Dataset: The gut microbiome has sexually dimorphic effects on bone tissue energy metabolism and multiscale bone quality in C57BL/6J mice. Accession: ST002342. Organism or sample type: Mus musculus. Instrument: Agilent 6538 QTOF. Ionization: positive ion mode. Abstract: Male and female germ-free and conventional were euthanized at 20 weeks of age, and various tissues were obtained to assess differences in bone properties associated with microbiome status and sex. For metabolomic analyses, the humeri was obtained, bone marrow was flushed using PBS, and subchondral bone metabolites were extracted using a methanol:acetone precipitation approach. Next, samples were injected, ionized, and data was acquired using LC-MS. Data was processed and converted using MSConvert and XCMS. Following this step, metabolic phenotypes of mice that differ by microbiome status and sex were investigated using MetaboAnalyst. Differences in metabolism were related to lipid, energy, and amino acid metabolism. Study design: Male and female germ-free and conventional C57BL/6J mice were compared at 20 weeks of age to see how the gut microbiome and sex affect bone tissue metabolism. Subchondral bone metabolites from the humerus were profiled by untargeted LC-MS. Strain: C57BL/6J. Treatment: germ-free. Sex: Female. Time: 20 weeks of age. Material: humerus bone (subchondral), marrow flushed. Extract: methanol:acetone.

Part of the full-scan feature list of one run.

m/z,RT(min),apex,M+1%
348.923,4.09,7.6e3,-
463.970,4.09,7.2e3,-
384.967,4.09,7.0e3,-
374.934,4.09,5.3e3,-
725.349,4.09,4.7e3,-
237.971,4.09,4.4e3,-
652.406,4.11,6.0e3,-
171.979,4.11,5.8e3,-
253.945,4.11,4.8e3,-
400.939,4.14,7.2e3,-
632.370,4.14,6.3e3,83
632.362,4.18,6.5e3,80
135.102,4.20,4.1e3,-
104.460,4.23,5.1e3,-
104.958,4.23,3.9e3,-
104.538,4.25,3.9e3,-
106.948,4.27,6.5e3,-
248.866,4.27,5.3e3,-
158.959,4.27,4.5e3,-
169.168,4.29,6.0e3,-
106.062,4.29,4.9e3,-
462.855,4.29,4.4e3,-
174.934,4.29,4.0e3,-
362.685,4.34,6.3e3,-
269.917,4.34,4.8e3,-
190.908,4.34,4.6e3,-
394.869,4.34,4.1e3,-
696.429,4.39,6.1e3,-
328.009,4.41,5.9e3,-
323.033,4.43,7.8e3,-
394.199,4.50,6.6e3,-
214.136,4.59,4.9e3,-
768.487,4.61,5.8e3,-
461.255,4.64,5.6e3,-
118.063,4.66,4.7e3,-
208.152,4.68,7.8e3,-
116.102,4.73,4.7e3,-
460.262,4.75,7.9e3,-
461.263,4.75,5.8e3,-
585.369,4.77,7.9e3,-
114.088,4.77,7.5e3,-
212.140,4.77,6.7e3,-
780.575,4.77,5.8e3,-
852.478,4.79,6.9e3,-
762.492,4.84,6.7e3,-
728.547,4.86,7.9e3,-
130.048,4.86,6.5e3,-
784.476,4.86,6.2e3,-
261.128,4.86,5.9e3,-
741.511,4.86,5.9e3,-
415.201,4.86,5.5e3,-
742.525,4.89,7.9e3,-
271.960,4.89,5.8e3,-
121.086,4.89,5.7e3,-
123.135,4.91,6.6e3,-
730.566,4.91,6.3e3,-
287.932,4.91,4.0e3,-
123.154,4.91,3.8e3,-
122.141,4.91,3.7e3,-
720.421,4.95,5.7e3,-
704.547,4.95,5.1e3,-
355.043,4.95,3.1e3,-
139.117,4.98,6.6e3,-
130.084,5.00,4.2e3,-
102.088,5.00,3.3e3,-
124.586,5.00,2.5e3,-
124.202,5.04,7.3e3,-
124.287,5.04,5.1e3,-
124.357,5.04,4.4e3,-
124.384,5.04,3.6e3,-
165.985,5.11,6.7e3,-
856.535,5.11,5.1e3,56
425.748,5.11,3.5e3,-
114.891,5.13,5.2e3,-
742.430,5.13,4.4e3,-
180.899,5.16,5.5e3,-
170.028,5.18,6.0e3,-
124.404,5.18,3.3e3,-
474.283,5.18,3.2e3,-
858.517,5.20,6.0e3,63
371.320,5.20,5.7e3,-
124.260,5.20,5.3e3,-
409.276,5.20,4.8e3,-
393.302,5.20,3.5e3,-
839.552,5.20,2.2e3,-
813.534,5.23,4.2e3,-
814.536,5.23,4.0e3,-
142.945,5.23,2.9e3,-
124.419,5.25,2.8e3,-
771.507,5.25,2.6e3,-
240.230,5.27,6.6e3,-
840.561,5.27,3.4e3,-
530.279,5.27,3.2e3,-
124.365,5.29,3.2e3,-
577.512,5.29,2.2e3,-
107.965,5.32,3.5e3,-
788.534,5.34,4.7e3,53
461.778,5.34,3.4e3,-
880.498,5.34,3.1e3,-
790.547,5.36,7.5e3,49
